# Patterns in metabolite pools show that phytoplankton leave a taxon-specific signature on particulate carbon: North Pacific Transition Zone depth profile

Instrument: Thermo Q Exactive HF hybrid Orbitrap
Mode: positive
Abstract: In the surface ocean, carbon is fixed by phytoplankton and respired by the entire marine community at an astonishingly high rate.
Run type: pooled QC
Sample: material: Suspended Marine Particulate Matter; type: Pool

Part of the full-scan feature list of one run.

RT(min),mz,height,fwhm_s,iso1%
4.78,299.160,3.4e4,71,-
4.78,201.113,2.9e4,7,-
4.78,266.007,2.9e4,7,-
4.79,347.150,8.4e4,14,-
4.79,209.128,3.5e4,12,-
4.79,93.045,3.1e4,6,-
4.79,147.092,3.0e4,7,-
4.81,386.042,5.2e4,13,-
4.81,115.095,4.2e4,14,-
4.81,353.353,3.9e4,17,-
4.81,187.097,3.3e4,12,-
4.81,411.989,2.9e4,9,-
4.85,176.093,3.5e4,45,-
4.85,156.138,3.2e4,52,-
4.85,328.202,2.9e4,15,-
4.85,562.890,2.9e4,20,-
4.87,94.547,4.0e4,36,-
4.87,169.108,3.3e4,5,-
4.87,126.055,3.3e4,5,-
4.87,100.051,2.9e4,21,-
4.88,244.133,4.2e4,108,-
4.88,152.071,3.3e4,16,-
4.88,492.324,3.1e4,6,-
4.88,212.895,3.0e4,6,-
4.88,148.039,3.0e4,10,-
4.88,210.076,3.0e4,10,-
4.90,244.263,3.9e4,41,-
4.90,106.053,3.6e4,24,-
4.93,170.129,3.9e4,45,-
4.93,298.274,3.1e4,15,-
4.93,415.211,3.1e4,16,-
4.94,210.113,4.1e4,55,-
4.94,314.145,3.9e4,14,-
4.94,113.084,3.2e4,8,-
4.94,154.086,3.1e4,26,-
4.94,194.093,2.8e4,11,-
4.94,174.112,2.8e4,6,-
4.96,189.002,3.6e4,42,-
4.96,225.123,3.3e4,15,-
4.96,97.065,2.9e4,65,-
4.96,161.082,2.9e4,13,-
4.96,89.035,2.8e4,5,-
4.98,197.128,3.6e4,55,-
4.98,243.134,3.5e4,5,-
4.98,211.108,3.3e4,16,-
4.98,366.210,3.2e4,12,-
4.98,164.107,3.2e4,14,-
4.98,177.102,3.1e4,16,-
4.98,245.150,2.9e4,15,-
4.99,251.991,1.4e5,291,-
4.99,150.103,9.7e4,457,-
4.99,316.285,4.0e4,17,-
4.99,226.107,3.5e4,40,-
4.99,269.035,3.3e4,15,-
4.99,89.080,3.2e4,20,-
4.99,374.229,3.2e4,47,-
4.99,218.103,3.2e4,16,-
4.99,165.077,3.2e4,10,-
4.99,169.108,3.1e4,27,-
4.99,71.061,2.9e4,9,-
4.99,314.179,2.8e4,7,-
5.01,401.248,1.1e5,363,-
5.01,285.030,1.0e5,270,-
5.01,124.041,9.3e4,12,-
5.01,330.264,3.3e4,16,-
5.01,657.255,3.1e4,7,-
5.01,178.986,3.0e4,14,-
5.02,260.161,3.3e4,19,-
5.02,280.121,3.2e4,5,-
5.02,277.935,3.1e4,5,-
5.02,411.989,3.0e4,18,-
5.02,230.103,2.8e4,9,-
5.05,98.080,2.8e4,9,-
5.07,210.124,3.5e4,12,-
5.07,184.108,3.1e4,21,-
5.07,209.103,2.9e4,22,-
5.07,406.222,2.8e4,7,-
5.08,399.394,3.7e4,35,-
5.08,209.128,3.6e4,14,-
5.08,227.493,3.2e4,10,-
5.08,272.150,3.0e4,5,-
5.08,187.097,3.0e4,10,-
5.08,168.088,2.9e4,12,-
5.10,185.165,1.1e5,28,-
5.10,73.077,1.0e5,6,-
5.10,188.118,3.8e4,7,-
5.11,89.035,3.3e4,7,-
5.13,124.041,8.1e4,15,-
5.16,274.057,3.6e4,14,-
5.19,211.299,3.4e4,10,-
5.19,325.849,3.4e4,20,-
5.19,212.895,3.1e4,10,-
5.20,240.171,3.4e4,49,-
5.20,169.133,2.9e4,11,-
5.22,177.077,4.3e4,109,-
5.22,156.113,3.4e4,14,-
5.22,200.128,3.1e4,6,-
5.22,492.324,3.0e4,14,-
5.22,206.129,2.9e4,6,-
5.23,133.084,3.7e4,16,-
5.23,192.138,3.1e4,9,-
5.25,221.095,4.9e4,15,-
5.25,353.352,4.1e4,15,-
5.25,432.238,3.1e4,12,-
5.25,120.066,3.0e4,39,-
5.25,259.255,3.0e4,9,-
5.26,184.108,3.4e4,12,-
5.26,121.076,3.4e4,7,-
5.26,193.002,3.2e4,7,-
5.28,356.938,6.7e4,121,-
5.28,64.065,3.2e4,16,-
5.28,225.123,3.0e4,11,-
5.29,435.167,4.5e4,33,-
5.29,180.096,3.8e4,22,-
5.29,330.264,3.2e4,12,-
5.29,562.890,3.0e4,11,-
5.31,182.108,3.5e4,15,-
5.31,180.044,3.5e4,27,-
5.32,135.097,5.3e4,28,-
5.32,161.096,4.0e4,17,-
5.32,211.299,3.4e4,11,-
5.32,90.055,3.3e4,4,-
5.34,208.108,4.4e4,242,-
5.34,147.055,4.1e4,242,-
5.34,329.125,3.9e4,10,-
5.34,154.086,3.6e4,15,-
5.34,283.165,3.5e4,7,-
5.34,126.055,3.5e4,26,-
5.34,309.041,3.0e4,12,-
5.36,198.112,6.6e4,188,-
5.36,82.066,4.0e4,55,-
5.36,177.077,3.5e4,11,-
5.36,187.097,3.3e4,27,-
5.37,313.176,1.7e5,434,-
5.37,88.051,7.7e4,428,-
5.37,121.084,7.4e4,22,-
5.37,134.090,6.5e4,23,-
5.37,219.124,4.8e4,232,-
5.37,420.332,4.4e4,13,-
5.37,110.080,4.1e4,43,-
5.37,133.076,3.8e4,26,-
5.37,124.044,3.7e4,9,-
5.37,551.210,3.7e4,30,-
5.37,200.128,3.6e4,14,-
5.37,540.710,2.8e4,11,-
5.39,215.106,1.7e5,13,-
5.39,279.889,1.1e5,99,-
5.39,167.089,1.0e5,21,-
5.39,195.081,9.6e4,36,-
5.39,124.041,9.1e4,44,-
5.39,336.326,5.6e4,157,-
5.39,144.081,4.5e4,21,-
5.39,176.118,4.4e4,100,-
5.39,375.961,4.4e4,78,-
5.39,188.118,4.3e4,11,-
5.39,117.102,4.0e4,29,-
5.39,183.113,4.0e4,96,-
5.39,445.665,3.7e4,7,-
5.39,166.072,3.3e4,7,-
5.40,210.087,1.0e5,401,-
5.40,176.093,3.5e4,7,-
5.40,71.061,3.4e4,10,-
5.40,867.339,3.1e4,18,-
5.42,323.175,4.9e4,77,-
5.42,279.019,4.2e4,203,-
5.42,64.065,3.7e4,7,-
5.42,227.212,3.5e4,9,-
5.42,488.843,3.2e4,14,-
5.43,405.200,6.9e4,249,-
5.43,285.181,6.0e4,24,-
5.43,216.124,5.0e4,202,-
5.43,151.035,3.4e4,12,-
5.43,106.065,3.3e4,24,-
5.45,200.049,1.3e5,53,-
5.45,103.055,8.0e4,22,-
5.45,275.937,4.3e4,49,-
5.45,100.051,3.1e4,14,-
5.46,91.095,4.5e4,275,-
5.46,241.003,4.2e4,86,-
5.46,272.150,3.9e4,17,-
5.46,209.128,3.6e4,8,-
5.48,78.034,4.8e4,20,-
5.48,166.117,4.2e4,46,-
5.48,106.053,3.5e4,32,-
5.48,342.217,3.0e4,10,-
5.48,239.149,2.9e4,18,-
5.51,373.962,7.8e4,150,-
5.51,168.088,4.2e4,7,-
5.51,79.042,3.4e4,8,-
5.52,158.118,9.0e4,30,-
5.52,128.131,6.1e4,24,-
5.52,114.128,5.8e4,68,-
5.52,182.129,4.7e4,84,-
5.52,281.888,4.6e4,98,-
5.52,331.201,4.5e4,132,-
5.52,147.977,4.3e4,28,-
5.52,242.284,4.1e4,14,-
5.52,154.061,3.5e4,11,-
5.52,249.134,3.2e4,21,-
5.52,160.037,3.2e4,8,-
5.52,197.128,3.1e4,11,-
5.52,308.197,2.9e4,10,-
5.54,213.094,1.4e5,16,-
5.54,196.108,1.1e5,26,-
5.54,353.207,8.1e4,91,-
5.54,138.475,7.1e4,21,-
5.54,126.086,4.8e4,234,-
5.54,298.274,4.6e4,11,-
5.54,445.666,4.5e4,4,-
5.54,214.127,4.1e4,26,-
5.54,328.842,3.7e4,21,-
5.54,172.097,3.6e4,8,-
5.54,167.101,3.5e4,11,-
5.54,414.259,3.4e4,13,-
5.55,119.061,1.5e5,23,-
5.55,174.136,1.2e5,21,-
5.55,445.274,9.0e4,170,-
5.55,93.058,8.6e4,18,-
5.55,313.044,7.7e4,83,-
5.55,137.637,7.4e4,20,-
5.55,149.060,6.0e4,46,-
5.55,175.025,5.4e4,15,-
5.55,251.984,5.4e4,114,-
5.55,227.490,5.1e4,31,-
5.55,434.669,5.0e4,63,-
5.55,244.119,4.7e4,190,-
5.55,367.952,4.5e4,24,-
5.55,111.075,4.3e4,11,-
5.55,154.086,4.0e4,66,-
5.55,122.547,3.9e4,8,-
5.55,259.255,3.7e4,6,-
5.57,313.143,6.2e4,38,-
5.57,163.133,4.5e4,75,-
5.57,145.097,4.4e4,165,-
5.57,137.935,4.2e4,20,-
5.57,60.081,3.7e4,68,-
5.57,420.332,3.6e4,6,-
5.57,336.147,3.0e4,13,-
5.58,399.911,7.5e4,110,-
5.58,339.621,6.2e4,19,-
5.58,411.989,3.8e4,18,-
5.58,244.191,3.3e4,11,-
5.58,201.113,3.2e4,15,-
5.58,318.170,3.2e4,28,-
5.60,235.075,7.6e4,14,-
5.60,413.778,4.7e4,28,-
5.60,138.174,3.7e4,19,-
5.60,388.196,3.2e4,20,-
5.61,540.212,4.1e4,13,-
5.61,121.072,3.0e4,5,-
5.61,329.124,2.9e4,7,-
5.63,385.109,5.3e4,14,-
5.63,115.087,4.0e4,22,-
5.64,93.045,4.2e4,34,-
5.64,374.228,3.2e4,8,-
5.64,177.054,3.1e4,5,-
5.66,71.061,3.5e4,40,-
5.66,447.160,3.2e4,6,-
5.67,105.045,4.6e4,263,-
5.67,278.248,4.0e4,19,-
5.67,115.050,3.4e4,14,-
5.67,222.124,3.1e4,6,-
5.67,375.960,2.9e4,14,-
5.69,105.043,6.5e4,69,-
5.69,366.210,3.7e4,32,-
5.69,325.849,3.1e4,5,-
5.69,97.992,3.0e4,7,-
5.70,167.045,5.6e4,74,-
5.70,256.263,4.2e4,38,-
5.70,398.994,4.0e4,107,-
5.72,220.119,3.8e4,114,-
5.72,399.394,3.7e4,28,-
5.72,158.096,3.3e4,18,-
5.72,230.103,2.9e4,13,-
5.72,245.150,2.9e4,6,-
5.73,299.160,4.1e4,11,-
5.73,169.133,3.5e4,8,-
5.73,270.279,3.3e4,10,-
5.73,200.128,3.3e4,11,-
5.73,122.547,3.1e4,25,-
5.73,220.133,2.9e4,26,-
5.75,155.118,4.6e4,127,-
5.75,191.129,3.5e4,12,-
5.75,186.222,3.1e4,18,-
5.75,226.107,3.1e4,15,-
5.76,213.094,1.4e5,7,-
5.76,204.113,4.7e4,242,-
5.76,492.324,3.4e4,7,-
5.76,89.035,2.8e4,6,-
5.81,244.191,3.7e4,16,-
5.81,135.092,3.3e4,21,-
5.81,218.103,3.2e4,17,-
5.82,117.102,3.2e4,5,-
5.84,336.147,3.5e4,10,-
5.90,165.139,3.2e4,11,-
5.91,240.171,3.7e4,36,-
5.93,174.103,4.5e4,75,-
5.94,111.075,3.4e4,28,-
5.94,170.100,3.4e4,25,-
5.94,227.212,3.2e4,36,-
5.94,135.102,3.2e4,14,-
5.94,97.992,3.0e4,7,-
5.94,112.059,2.9e4,13,-
5.94,98.080,2.9e4,12,-
5.94,203.093,2.8e4,8,-
5.96,204.124,4.5e4,234,-
5.96,236.910,3.8e4,79,-
5.96,234.134,3.8e4,22,-
5.96,299.161,3.7e4,12,-
5.96,374.228,3.2e4,33,-
5.98,193.002,3.3e4,24,-
5.99,169.133,3.5e4,22,-
5.99,329.125,3.1e4,19,-
5.99,152.107,3.1e4,7,-
5.99,174.112,2.9e4,14,-
6.01,230.140,1.3e5,429,-
6.01,213.094,1.2e5,5,-
6.01,301.176,5.1e4,383,-
6.01,332.186,4.9e4,47,-
6.01,318.170,3.3e4,9,-
6.02,218.138,1.1e5,31,-
6.02,420.332,3.1e4,22,-
6.04,150.091,3.4e4,56,-
6.04,492.324,3.1e4,5,-
6.05,343.150,6.7e4,42,-
6.05,298.274,2.9e4,11,-
6.07,138.066,1.3e5,120,-
6.07,226.180,5.2e4,194,-
6.07,110.080,3.9e4,14,-
6.07,165.139,3.5e4,36,-
6.07,121.076,3.1e4,19,-
6.07,314.908,3.0e4,20,-
6.07,206.129,3.0e4,32,-
6.08,136.022,4.6e4,80,-
6.08,280.121,3.5e4,13,-
6.08,411.989,3.1e4,5,-
6.10,242.284,3.4e4,16,-
6.10,242.158,3.0e4,24,-
6.10,435.167,2.9e4,6,-
6.11,124.041,1.0e5,18,-
6.11,166.109,3.3e4,16,-
6.11,415.211,3.1e4,19,-
6.11,227.491,3.0e4,8,-
6.11,211.107,2.9e4,12,-
6.13,192.123,7.1e4,28,-
6.13,218.129,4.9e4,242,-
6.13,288.144,4.5e4,129,-
6.13,176.093,3.9e4,56,-
6.13,197.128,3.8e4,28,-
6.13,112.059,3.6e4,8,-
6.13,133.076,3.4e4,9,-
6.13,432.238,3.2e4,56,-
6.13,147.091,2.9e4,6,-
6.14,244.263,4.2e4,91,-
6.14,156.113,3.2e4,11,-
6.14,100.051,3.1e4,9,-
6.14,89.035,3.1e4,14,-
6.14,201.113,2.9e4,19,-
6.16,147.977,3.0e4,15,-
6.17,106.053,2.9e4,23,-
6.19,107.049,4.3e4,27,-
6.19,174.112,3.7e4,12,-
6.19,243.134,3.1e4,10,-
6.20,277.890,8.2e4,98,-
6.20,243.149,7.0e4,68,-
6.20,192.113,5.9e4,333,-
6.20,94.547,4.5e4,56,-
6.20,221.128,3.0e4,10,-
6.23,63.058,4.3e4,168,-
6.23,186.222,3.5e4,22,-
6.23,121.072,2.9e4,11,-
6.25,188.092,6.6e4,24,-
6.25,117.102,3.6e4,15,-
6.25,215.129,3.1e4,8,-
6.25,155.107,3.1e4,21,-
6.25,398.374,3.0e4,6,-
6.25,184.108,2.9e4,6,-
6.25,161.082,2.8e4,15,-
6.26,397.911,7.9e4,108,-
6.26,297.160,6.0e4,176,-
6.26,95.086,4.2e4,37,-
6.26,318.170,3.2e4,10,-
6.26,328.202,2.9e4,15,-
6.28,156.102,5.8e4,106,-
6.28,149.071,5.2e4,291,-
6.28,153.139,4.6e4,75,-
6.28,115.050,4.4e4,46,-
6.28,421.233,4.2e4,5,-
6.28,82.066,4.0e4,50,-
6.28,90.055,3.6e4,26,-
6.28,244.191,3.2e4,15,-
6.29,149.107,3.5e4,28,-
6.31,175.098,7.8e4,66,-
6.31,195.123,7.0e4,284,-
6.31,167.118,4.6e4,59,-
6.31,249.185,4.4e4,76,-
6.31,170.100,3.6e4,9,-
6.31,353.352,3.5e4,58,-
6.31,227.212,3.1e4,15,-
6.31,284.197,3.1e4,16,-
